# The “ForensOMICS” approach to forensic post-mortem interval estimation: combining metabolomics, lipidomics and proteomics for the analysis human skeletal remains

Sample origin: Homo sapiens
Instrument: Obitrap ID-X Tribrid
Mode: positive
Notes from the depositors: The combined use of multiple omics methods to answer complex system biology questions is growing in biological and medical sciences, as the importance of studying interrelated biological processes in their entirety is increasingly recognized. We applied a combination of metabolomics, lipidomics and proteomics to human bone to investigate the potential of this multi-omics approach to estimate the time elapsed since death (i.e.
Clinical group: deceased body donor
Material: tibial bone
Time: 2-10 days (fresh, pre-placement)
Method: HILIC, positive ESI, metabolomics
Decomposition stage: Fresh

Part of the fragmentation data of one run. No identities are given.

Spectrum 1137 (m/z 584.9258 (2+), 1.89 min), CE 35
133.085, 100 | 173.464, 92 | 177.111, 33 | 371.227, 31 | 173.455, 24 | 241.215, 19 | 1124.819, 17 | 221.138, 14 | 455.027, 14 | 437.071, 13 | 257.884, 12 | 252.880, 11 | 455.495, 11 | 276.683, 11 | 510.744, 10 | 409.222, 10 | 200.808, 10 | 203.711, 9 | 253.804, 9 | 140.798, 9 | 155.729, 9 | 195.338, 9 | 155.368, 8 | 133.562, 8 | 115.868, 7 | 121.146, 7 | 115.873, 7 | 111.292, 6

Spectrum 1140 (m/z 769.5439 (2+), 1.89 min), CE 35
133.085, 100 | 177.111, 51 | 173.459, 31 | 221.138, 23 | 761.533, 20 | 769.543, 19 | 199.124, 15 | 341.340, 13 | 1048.637, 10 | 1256.896, 10 | 1345.949, 9 | 1257.896, 9 | 385.368, 9 | 1168.845, 9 | 761.029, 8 | 265.164, 8 | 309.190, 8 | 131.070, 8 | 1169.849, 8 | 961.588, 7 | 161.117, 7 | 1124.827, 7 | 397.243, 7 | 229.651, 6 | 1213.871, 6 | 175.095, 6 | 353.216, 6 | 1093.662, 6

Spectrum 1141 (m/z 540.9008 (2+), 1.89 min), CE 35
133.085, 100 | 177.111, 58 | 173.460, 41 | 221.137, 26 | 327.200, 18 | 591.356, 14 | 199.124, 14 | 117.090, 13 | 283.174, 10 | 635.380, 10 | 239.149, 9 | 1036.761, 9 | 723.429, 9 | 767.458, 9 | 406.248, 8 | 475.368, 8 | 317.435, 8 | 353.217, 8 | 224.829, 7 | 265.164, 7 | 268.785, 7 | 164.104, 6 | 173.473, 6 | 202.215, 6 | 229.712, 6 | 155.099, 5 | 151.609, 5 | 105.748, 5

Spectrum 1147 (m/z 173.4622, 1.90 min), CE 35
57.070, 100 | 130.158, 81 | 60.050, 41 | 95.881, 40 | 142.137, 35

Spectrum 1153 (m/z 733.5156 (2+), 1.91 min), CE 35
133.085, 100 | 177.111, 61 | 221.137, 33 | 173.459, 28 | 733.519, 22 | 313.309, 17 | 725.504, 17 | 357.335, 13 | 199.124, 11 | 725.003, 11 | 960.590, 11 | 1140.815, 10 | 353.216, 10 | 1096.786, 10 | 265.163, 10 | 309.189, 10 | 1229.866, 9 | 1185.842, 9 | 1048.642, 9 | 1273.897, 9 | 243.150, 8 | 131.069, 8 | 961.596, 7 | 1228.863, 7 | 916.566, 7 | 1141.816, 7 | 283.174, 7 | 1004.617, 7

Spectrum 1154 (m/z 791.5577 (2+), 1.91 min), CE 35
133.085, 100 | 173.463, 52 | 177.111, 47 | 221.137, 29 | 341.341, 16 | 173.454, 13 | 784.046, 12 | 783.545, 12 | 273.677, 9 | 1093.666, 9 | 385.367, 9 | 309.189, 9 | 793.059, 9 | 1301.922, 8 | 134.089, 8 | 334.280, 8 | 1214.878, 8 | 243.150, 7 | 199.124, 7 | 961.607, 7 | 1049.637, 7 | 342.343, 7 | 178.115, 7 | 960.583, 6 | 251.664, 6 | 1345.953, 6 | 199.626, 6 | 1125.824, 6

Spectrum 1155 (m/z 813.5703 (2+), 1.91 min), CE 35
177.111, 100 | 813.569, 82 | 805.558, 50 | 221.137, 47 | 341.340, 31 | 385.367, 30 | 173.464, 26 | 353.216, 20 | 199.124, 20 | 805.056, 19 | 1301.925, 19 | 1257.902, 18 | 1213.876, 17 | 309.189, 17 | 1389.979, 16 | 265.163, 16 | 1345.949, 16 | 1004.616, 15 | 175.096, 15 | 1169.854, 14 | 1092.665, 13 | 161.116, 13 | 207.637, 13 | 297.314, 13 | 1048.640, 13 | 1388.980, 13 | 1434.001, 13 | 173.455, 13

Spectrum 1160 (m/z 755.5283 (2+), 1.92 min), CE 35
133.085, 100 | 177.111, 54 | 755.527, 28 | 221.137, 26 | 747.518, 22 | 313.309, 21 | 173.464, 20 | 747.015, 13 | 1185.844, 10 | 229.651, 10 | 353.215, 9 | 397.242, 9 | 1184.836, 9 | 199.125, 9 | 173.454, 9 | 357.335, 9 | 309.190, 8 | 1228.864, 8 | 173.450, 8 | 1317.917, 8 | 916.562, 8 | 265.163, 8 | 1004.611, 7 | 960.588, 7 | 1048.631, 7 | 1097.795, 7 | 131.070, 7 | 961.595, 6

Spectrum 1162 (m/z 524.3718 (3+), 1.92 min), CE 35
133.085, 100 | 177.111, 53 | 221.137, 37 | 173.456, 27 | 173.466, 22 | 313.309, 12 | 507.423, 11 | 243.150, 9 | 283.174, 9 | 547.332, 8 | 591.357, 7 | 679.407, 7 | 207.637, 7 | 408.021, 7 | 265.163, 7 | 353.215, 6 | 380.603, 6 | 309.189, 6 | 1202.847, 6 | 225.798, 6 | 155.098, 6 | 1058.546, 6 | 208.694, 6 | 814.473, 6 | 155.195, 6 | 696.446, 6 | 276.798, 5 | 166.082, 5

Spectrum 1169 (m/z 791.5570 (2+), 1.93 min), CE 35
173.457, 100 | 133.085, 85 | 793.563, 64 | 793.061, 62 | 173.467, 29 | 177.111, 26 | 178.115, 20 | 784.550, 19 | 1296.832, 16 | 341.342, 16 | 134.088, 15 | 918.569, 14 | 1020.182, 14 | 1409.999, 14 | 864.503, 14 | 222.141, 14 | 766.069, 13 | 357.346, 13 | 585.366, 13 | 308.438, 13 | 221.137, 12 | 192.150, 11 | 192.030, 11 | 141.801, 10 | 158.740, 9

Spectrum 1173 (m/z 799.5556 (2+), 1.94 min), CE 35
133.085, 100 | 173.458, 52 | 177.111, 42 | 799.554, 32 | 221.137, 26 | 313.308, 15 | 357.336, 11 | 173.467, 11 | 265.164, 10 | 1185.847, 9 | 791.547, 9 | 353.217, 9 | 1360.947, 9 | 1273.891, 9 | 1048.648, 8 | 199.124, 7 | 1093.677, 7 | 1141.820, 7 | 791.040, 7 | 177.103, 6 | 229.650, 6 | 1316.914, 6 | 1005.621, 6 | 1228.860, 6 | 397.243, 5 | 341.776, 5 | 1272.888, 5 | 1140.812, 5

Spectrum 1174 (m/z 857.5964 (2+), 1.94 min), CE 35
177.111, 100 | 173.457, 64 | 221.138, 38 | 850.084, 38 | 173.466, 35 | 849.585, 29 | 341.340, 27 | 432.155, 25 | 1301.923, 22 | 172.115, 21 | 178.115, 20 | 175.096, 20 | 283.174, 20 | 1257.895, 20 | 1434.008, 19 | 1345.956, 17 | 309.189, 17 | 1479.031, 17 | 1137.694, 17 | 297.313, 16 | 1522.067, 16 | 1389.972, 16 | 385.368, 14 | 1181.722, 14 | 342.343, 14 | 199.124, 13 | 353.214, 13 | 462.891, 13

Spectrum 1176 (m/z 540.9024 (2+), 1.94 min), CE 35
133.085, 100 | 177.111, 50 | 173.460, 40 | 327.199, 30 | 147.360, 29 | 147.369, 21 | 221.138, 20 | 971.790, 19 | 360.212, 18 | 147.349, 18 | 560.151, 18 | 684.680, 17 | 124.080, 16 | 147.340, 15 | 200.044, 14 | 204.617, 13 | 172.245, 12 | 135.091, 12 | 147.378, 11 | 129.970, 10 | 105.667, 9 | 121.106, 9 | 124.623, 9

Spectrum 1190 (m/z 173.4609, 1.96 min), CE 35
130.159, 100 | 57.070, 95 | 57.983, 82 | 96.073, 76

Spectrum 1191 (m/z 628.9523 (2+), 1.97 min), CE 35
173.457, 100 | 133.085, 77 | 177.111, 52 | 173.466, 44 | 1212.870, 33 | 221.137, 19 | 199.124, 14 | 614.424, 12 | 1213.872, 12 | 598.543, 11 | 453.305, 11 | 386.580, 11 | 168.599, 11 | 888.931, 11 | 415.897, 11 | 877.787, 11 | 465.784, 10 | 144.711, 10 | 432.241, 10 | 499.543, 10 | 215.383, 10 | 208.839, 9 | 131.070, 8 | 124.573, 8 | 116.084, 6 | 114.705, 6

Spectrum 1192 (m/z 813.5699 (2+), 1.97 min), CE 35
173.463, 100 | 177.111, 18 | 871.367, 16 | 810.490, 14 | 441.825, 14 | 595.357, 14 | 1383.511, 13 | 680.163, 13 | 378.764, 12 | 148.946, 12 | 307.247, 12 | 177.804, 10

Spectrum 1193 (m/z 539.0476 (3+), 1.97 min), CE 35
173.462, 100 | 177.111, 45 | 221.137, 24 | 679.414, 16 | 221.640, 15 | 1370.244, 14 | 880.402, 14 | 731.498, 14 | 472.798, 13 | 1236.816, 13 | 1270.670, 13 | 362.889, 12 | 362.581, 12 | 354.056, 11 | 455.233, 11 | 200.042, 10 | 196.911, 10 | 148.213, 9 | 134.445, 8

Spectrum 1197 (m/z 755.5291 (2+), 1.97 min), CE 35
133.085, 100 | 177.111, 41 | 221.137, 37 | 173.456, 34 | 173.466, 33 | 755.529, 26 | 747.516, 18 | 313.309, 15 | 199.124, 13 | 265.163, 12 | 1141.822, 11 | 353.216, 11 | 1317.907, 10 | 341.777, 10 | 1004.612, 10 | 134.088, 9 | 357.336, 9 | 1272.879, 9 | 1229.874, 9 | 1184.841, 9 | 199.626, 9 | 314.312, 8 | 346.303, 8 | 680.849, 8 | 561.261, 8 | 175.883, 7 | 663.597, 7 | 298.158, 7

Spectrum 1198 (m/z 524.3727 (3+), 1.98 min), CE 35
133.085, 100 | 177.111, 68 | 173.465, 48 | 173.456, 41 | 221.137, 38 | 507.424, 21 | 199.124, 19 | 155.098, 13 | 1243.102, 13 | 635.382, 12 | 313.309, 12 | 1356.430, 11 | 309.191, 11 | 1223.287, 11 | 216.840, 10 | 178.773, 9 | 763.290, 9 | 778.650, 9 | 427.694, 9 | 1058.807, 9 | 267.544, 9 | 571.443, 9 | 140.041, 9 | 506.612, 8 | 254.976, 8 | 202.917, 8 | 174.759, 8 | 152.735, 7

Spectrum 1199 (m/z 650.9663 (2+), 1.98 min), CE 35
133.085, 100 | 177.111, 56 | 221.137, 36 | 353.216, 24 | 117.090, 21 | 1256.895, 19 | 199.124, 15 | 385.367, 14 | 173.461, 11 | 265.163, 11 | 341.341, 10 | 131.069, 8 | 441.269, 8 | 309.188, 7 | 916.563, 7 | 872.543, 7 | 740.457, 7 | 243.150, 7 | 714.621, 7 | 317.194, 7 | 894.183, 7 | 750.083, 7 | 812.507, 7 | 297.315, 7 | 229.651, 6 | 308.686, 6 | 282.597, 6 | 967.547, 6

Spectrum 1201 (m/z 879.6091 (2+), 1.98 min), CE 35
177.111, 100 | 173.460, 43 | 147.356, 39 | 147.365, 35 | 341.341, 35 | 221.137, 34 | 992.040, 31 | 871.593, 31 | 440.668, 28 | 450.405, 27 | 707.984, 27 | 147.347, 27 | 922.659, 25 | 147.392, 24 | 147.375, 24 | 324.425, 24 | 269.754, 23 | 441.080, 22 | 147.384, 21 | 213.008, 20 | 220.792, 19 | 147.340, 18

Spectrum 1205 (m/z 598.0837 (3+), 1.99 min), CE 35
173.464, 100 | 177.111, 89 | 221.137, 52 | 173.455, 38 | 357.335, 24 | 313.308, 22 | 199.124, 21 | 778.041, 15 | 723.438, 15 | 309.189, 15 | 665.917, 14 | 413.596, 14 | 265.163, 14 | 456.674, 14 | 747.067, 14 | 634.470, 14 | 473.345, 13 | 415.535, 13 | 146.093, 13 | 177.104, 12 | 652.410, 12 | 424.846, 12 | 723.069, 12 | 437.234, 11 | 163.609, 11 | 458.083, 11 | 209.628, 10

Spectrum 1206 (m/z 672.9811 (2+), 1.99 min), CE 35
133.085, 100 | 173.457, 70 | 177.111, 44 | 173.466, 36 | 1300.916, 24 | 341.340, 21 | 265.164, 14 | 309.190, 12 | 1284.573, 12 | 1228.188, 12 | 584.204, 11 | 199.124, 11 | 454.749, 10 | 155.098, 10 | 239.885, 9 | 150.055, 9 | 177.103, 9 | 210.809, 9 | 120.046, 9 | 151.896, 9 | 207.977, 9 | 168.517, 9 | 165.733, 8 | 137.334, 7 | 128.223, 7 | 127.540, 7 | 140.590, 7 | 125.504, 6

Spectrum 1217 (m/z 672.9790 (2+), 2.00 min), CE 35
173.457, 100 | 133.085, 98 | 177.111, 69 | 173.466, 57 | 1300.920, 53 | 1301.921, 26 | 221.137, 19 | 341.341, 18 | 385.366, 17 | 205.184, 16 | 1125.962, 15 | 881.033, 15 | 412.810, 15 | 1006.335, 14 | 283.892, 14 | 262.758, 14 | 256.191, 13 | 269.952, 13 | 160.623, 12 | 160.895, 11

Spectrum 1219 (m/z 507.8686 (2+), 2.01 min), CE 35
173.465, 100 | 173.455, 52 | 133.085, 44 | 491.429, 28 | 121.064, 22 | 177.111, 16 | 482.021, 15 | 304.060, 13 | 331.044, 13 | 239.295, 12 | 159.124, 12 | 118.248, 10 | 130.478, 10 | 125.741, 10 | 104.247, 9 | 112.616, 9 | 118.457, 9 | 108.110, 9 | 126.500, 9 | 127.151, 9 | 117.841, 8 | 123.649, 8 | 110.070, 8 | 102.589, 8

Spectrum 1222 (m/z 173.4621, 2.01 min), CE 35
136.559, 100 | 76.814, 100 | 57.014, 97 | 66.925, 94 | 152.937, 93 | 150.424, 91 | 84.589, 85

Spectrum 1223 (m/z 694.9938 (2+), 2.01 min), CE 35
133.085, 100 | 177.111, 51 | 173.465, 40 | 173.456, 39 | 221.137, 29 | 1344.949, 26 | 353.217, 14 | 341.341, 13 | 828.508, 12 | 1124.812, 12 | 309.190, 11 | 265.163, 10 | 131.070, 10 | 1031.619, 10 | 956.240, 10 | 1036.763, 9 | 1125.806, 9 | 199.125, 9 | 167.982, 8 | 243.178, 8 | 586.817, 8 | 206.904, 7 | 150.578, 6 | 149.487, 6 | 128.139, 5

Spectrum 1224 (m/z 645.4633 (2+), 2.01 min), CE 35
133.085, 100 | 177.111, 43 | 173.457, 41 | 134.089, 31 | 877.494, 29 | 117.090, 25 | 1101.740, 21 | 638.960, 20 | 921.519, 20 | 833.470, 19 | 1013.690, 17 | 221.138, 17 | 789.443, 17 | 701.392, 17 | 925.638, 16 | 1057.719, 16 | 969.660, 15 | 173.466, 15 | 1009.569, 14 | 1143.809, 14 | 965.537, 14 | 638.111, 13 | 526.327, 13 | 666.237, 12 | 178.115, 12 | 358.338, 12 | 990.587, 12 | 1237.901, 11

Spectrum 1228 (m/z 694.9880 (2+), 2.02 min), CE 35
133.085, 100 | 173.459, 98 | 1344.948, 52 | 177.111, 49 | 221.137, 23 | 341.340, 15 | 265.163, 15 | 819.514, 12 | 131.069, 12 | 960.601, 11 | 500.420, 11 | 572.722, 11 | 600.691, 10 | 337.160, 10 | 513.824, 10 | 219.509, 9 | 336.213, 9 | 235.771, 9 | 130.865, 9 | 279.242, 9 | 199.125, 9 | 146.913, 8 | 164.909, 7

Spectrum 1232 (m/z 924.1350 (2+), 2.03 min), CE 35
924.134, 100 | 177.111, 76 | 173.457, 73 | 1193.142, 67 | 894.555, 61 | 813.830, 59 | 861.630, 59 | 1641.805, 58 | 1548.228, 58 | 280.439, 57 | 1578.689, 56 | 242.665, 55 | 438.435, 54 | 333.753, 53 | 190.834, 53 | 285.008, 53 | 173.464, 52 | 547.610, 51 | 190.673, 48 | 229.119, 47 | 322.925, 45 | 198.532, 43 | 226.013, 42 | 164.255, 36 | 149.449, 34

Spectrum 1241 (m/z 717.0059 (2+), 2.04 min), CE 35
133.085, 100 | 177.111, 42 | 173.465, 34 | 173.455, 33 | 221.137, 30 | 1388.973, 21 | 385.368, 14 | 341.340, 14 | 309.189, 10 | 1394.927, 10 | 353.216, 9 | 1168.844, 9 | 1124.826, 9 | 243.150, 8 | 1212.861, 7 | 300.928, 7 | 1339.640, 7 | 455.146, 7 | 742.885, 7 | 657.219, 7 | 439.628, 7 | 815.197, 7 | 366.273, 6 | 226.286, 6 | 149.777, 6 | 127.302, 6 | 182.838, 6 | 179.453, 6

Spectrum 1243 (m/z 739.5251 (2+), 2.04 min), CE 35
173.461, 100 | 133.085, 74 | 177.111, 40 | 1432.998, 37 | 739.535, 23 | 221.138, 19 | 1438.954, 14 | 1219.639, 11 | 1240.897, 11 | 395.581, 11 | 332.240, 10 | 373.467, 9 | 341.344, 9 | 792.720, 9 | 173.203, 8 | 182.264, 8 | 177.687, 7 | 286.037, 7 | 136.864, 7

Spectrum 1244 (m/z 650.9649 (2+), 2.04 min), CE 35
173.460, 100 | 133.085, 66 | 177.111, 30 | 221.137, 15 | 1023.721, 13 | 1261.483, 12 | 975.788, 12 | 361.317, 10 | 175.096, 9 | 187.606, 9 | 209.657, 9 | 174.344, 8 | 163.241, 8 | 153.078, 8 | 145.090, 8 | 132.489, 7 | 123.634, 7 | 120.848, 6

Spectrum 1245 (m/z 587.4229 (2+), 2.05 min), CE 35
133.085, 100 | 177.111, 62 | 173.463, 56 | 147.366, 46 | 147.356, 40 | 147.336, 35 | 147.346, 33 | 147.377, 33 | 252.037, 29 | 229.520, 29 | 251.575, 29 | 221.137, 28 | 249.007, 27 | 890.813, 27 | 221.814, 27 | 376.251, 26 | 371.986, 26 | 178.191, 23 | 149.354, 22 | 147.326, 21 | 124.692, 20 | 110.106, 19 | 163.750, 19 | 125.338, 19 | 147.386, 19 | 109.661, 15

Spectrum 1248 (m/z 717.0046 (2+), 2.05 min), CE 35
173.464, 100 | 133.085, 68 | 1388.970, 55 | 173.455, 37 | 177.112, 35 | 221.137, 29 | 1091.474, 15 | 531.602, 15 | 161.116, 15 | 679.752, 13 | 530.416, 13 | 434.938, 13 | 307.914, 13 | 1022.129, 12 | 293.859, 12 | 1025.032, 12 | 336.379, 12 | 528.306, 12 | 412.824, 12 | 281.676, 12 | 253.652, 11 | 185.329, 10 | 208.759, 10 | 128.123, 8

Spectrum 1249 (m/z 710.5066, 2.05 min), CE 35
89.060, 100 | 133.086, 49 | 177.113, 28 | 87.044, 27 | 85.101, 10 | 199.126, 7 | 117.091, 7 | 542.260, 7 | 221.138, 7 | 196.102, 7 | 301.252, 6 | 146.189, 6 | 482.308, 6 | 352.291, 6 | 157.857, 6 | 85.006, 6 | 92.059, 6 | 391.145, 6

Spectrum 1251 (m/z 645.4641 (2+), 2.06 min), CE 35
173.463, 100 | 133.085, 93 | 646.966, 40 | 177.111, 36 | 117.090, 33 | 134.089, 28 | 178.115, 28 | 701.226, 20 | 484.809, 18 | 185.525, 16 | 131.080, 16 | 199.106, 16 | 168.198, 16 | 126.690, 14 | 142.462, 13

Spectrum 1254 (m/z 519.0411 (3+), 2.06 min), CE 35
133.085, 100 | 173.457, 69 | 177.111, 45 | 221.137, 40 | 199.124, 34 | 173.466, 29 | 265.163, 24 | 816.632, 16 | 341.340, 15 | 885.550, 14 | 155.098, 13 | 309.190, 12 | 484.494, 12 | 385.366, 12 | 753.614, 11 | 136.632, 10 | 139.344, 9 | 134.063, 8

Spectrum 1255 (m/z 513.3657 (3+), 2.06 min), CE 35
133.085, 100 | 173.464, 71 | 177.111, 62 | 221.137, 42 | 904.542, 32 | 173.454, 26 | 199.124, 16 | 384.234, 15 | 1482.642, 13 | 608.383, 12 | 146.093, 11 | 476.412, 10 | 424.830, 10 | 635.379, 10 | 403.509, 9 | 131.070, 9 | 658.955, 9 | 243.151, 9 | 769.933, 9 | 309.187, 9 | 757.646, 9 | 652.407, 9 | 572.800, 9 | 547.339, 9 | 165.090, 9 | 439.081, 8 | 520.327, 8 | 467.190, 8

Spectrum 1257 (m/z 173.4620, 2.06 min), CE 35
173.462, 100 | 67.054, 20 | 121.071, 18 | 53.521, 16 | 102.480, 14 | 85.027, 14 | 160.298, 13 | 112.424, 13 | 129.490, 12

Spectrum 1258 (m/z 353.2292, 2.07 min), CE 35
353.229, 100 | 341.161, 5 | 274.126, 4 | 310.032, 4 | 120.080, 4 | 86.038, 3 | 84.913, 3 | 64.884, 3

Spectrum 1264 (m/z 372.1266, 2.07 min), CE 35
91.054, 100 | 301.214, 84 | 161.096, 77 | 201.126, 74 | 117.069, 67 | 73.028, 61 | 131.085, 59 | 120.961, 55 | 169.906, 50 | 73.985, 49 | 144.839, 48

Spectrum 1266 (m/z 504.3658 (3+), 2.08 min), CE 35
173.460, 100 | 133.085, 26 | 177.111, 13 | 696.434, 8 | 770.277, 8 | 406.248, 8 | 183.614, 7 | 338.054, 7 | 618.053, 7 | 313.104, 7 | 317.548, 7 | 385.854, 6 | 266.274, 6 | 171.872, 6 | 238.331, 6 | 195.089, 6 | 137.866, 6 | 134.741, 6 | 182.428, 6 | 181.247, 6 | 140.992, 5

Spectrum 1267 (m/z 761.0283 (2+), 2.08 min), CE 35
173.460, 100 | 133.085, 41 | 1062.946, 25 | 173.443, 24 | 313.849, 24 | 177.111, 23 | 198.946, 22 | 1036.246, 21 | 318.467, 21 | 171.922, 19 | 225.403, 19 | 205.188, 18 | 159.622, 17 | 141.303, 17 | 181.771, 16 | 164.765, 16 | 138.264, 15 | 139.985, 15 | 136.035, 15

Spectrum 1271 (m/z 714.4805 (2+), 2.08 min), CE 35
133.085, 100 | 714.477, 70 | 177.111, 62 | 147.357, 53 | 173.456, 53 | 965.550, 51 | 1010.569, 48 | 1057.712, 45 | 789.444, 44 | 922.523, 42 | 147.366, 42 | 877.494, 41 | 173.464, 41 | 1145.759, 39 | 966.549, 39 | 1058.717, 39 | 1190.787, 39 | 1234.816, 37 | 1009.571, 36 | 147.347, 35 | 1097.620, 33 | 1101.744, 33 | 1053.593, 33 | 1146.778, 32 | 1054.604, 32 | 377.213, 30 | 351.824, 30 | 147.377, 29

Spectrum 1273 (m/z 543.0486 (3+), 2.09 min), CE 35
177.111, 100 | 173.458, 86 | 221.137, 48 | 199.124, 35 | 265.164, 21 | 175.096, 20 | 652.408, 17 | 591.357, 16 | 239.148, 15 | 341.340, 14 | 397.240, 14 | 679.412, 13 | 283.173, 12 | 251.664, 12 | 1411.674, 12 | 756.901, 11 | 327.200, 11 | 1044.186, 11 | 602.157, 10 | 547.329, 10 | 610.146, 10 | 243.150, 10 | 155.098, 9 | 175.084, 9 | 243.551, 9 | 142.364, 8

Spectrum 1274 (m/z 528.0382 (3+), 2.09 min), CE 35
133.085, 100 | 173.464, 67 | 177.111, 55 | 221.137, 21 | 173.455, 17 | 867.725, 12 | 1482.267, 12 | 1066.394, 12 | 591.355, 12 | 451.308, 11 | 460.704, 11 | 481.843, 10 | 176.744, 10 | 265.162, 10 | 347.173, 10 | 146.093, 10 | 1282.693, 10 | 411.939, 10 | 195.795, 9 | 145.844, 9 | 230.715, 9 | 191.725, 8 | 135.608, 7 | 139.492, 7

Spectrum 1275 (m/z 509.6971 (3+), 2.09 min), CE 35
133.085, 100 | 173.458, 74 | 177.111, 66 | 221.137, 32 | 243.151, 18 | 221.639, 18 | 199.125, 17 | 313.308, 16 | 134.089, 15 | 283.173, 12 | 547.336, 12 | 199.626, 11 | 178.115, 11 | 222.140, 10 | 591.359, 10 | 353.216, 8 | 229.650, 8 | 1426.913, 7 | 636.388, 7 | 437.771, 7 | 1364.109, 7 | 419.731, 6 | 879.558, 6 | 568.107, 6 | 543.404, 6 | 176.376, 6 | 342.134, 6 | 175.096, 5

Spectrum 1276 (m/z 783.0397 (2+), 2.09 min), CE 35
133.085, 100 | 173.464, 97 | 177.111, 49 | 173.455, 29 | 1521.055, 22 | 365.812, 21 | 1527.014, 19 | 341.341, 19 | 616.816, 17 | 943.562, 17 | 968.356, 17 | 675.087, 16 | 422.646, 16 | 997.151, 16 | 314.649, 16 | 889.654, 15 | 292.015, 15 | 221.138, 15 | 339.428, 14 | 202.824, 14 | 407.782, 14 | 229.639, 14 | 297.681, 14 | 164.702, 13 | 170.742, 13 | 207.262, 12 | 245.127, 12 | 220.068, 12

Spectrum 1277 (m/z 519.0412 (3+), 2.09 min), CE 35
133.085, 100 | 503.305, 85 | 177.111, 43 | 147.343, 12 | 147.354, 12 | 147.363, 12 | 147.372, 10 | 652.835, 10 | 131.070, 10 | 459.278, 10 | 341.340, 9 | 981.226, 9 | 221.137, 9 | 618.616, 9 | 309.189, 8 | 147.316, 8 | 134.089, 7 | 177.613, 7 | 306.458, 7 | 147.335, 7 | 218.725, 7 | 191.435, 7 | 221.640, 7 | 191.033, 7 | 141.993, 6 | 152.306, 6 | 147.381, 6

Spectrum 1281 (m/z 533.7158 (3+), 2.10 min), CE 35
133.085, 100 | 177.111, 54 | 173.461, 50 | 221.137, 29 | 134.089, 20 | 199.124, 15 | 178.115, 13 | 221.639, 11 | 222.141, 9 | 386.371, 8 | 341.340, 8 | 265.163, 8 | 243.150, 8 | 385.367, 8 | 199.626, 7 | 175.095, 7 | 207.637, 7 | 636.387, 7 | 155.599, 6 | 243.652, 6 | 397.242, 6 | 862.666, 6 | 792.558, 6 | 353.215, 5 | 342.345, 5 | 283.174, 5 | 592.363, 4 | 693.817, 4
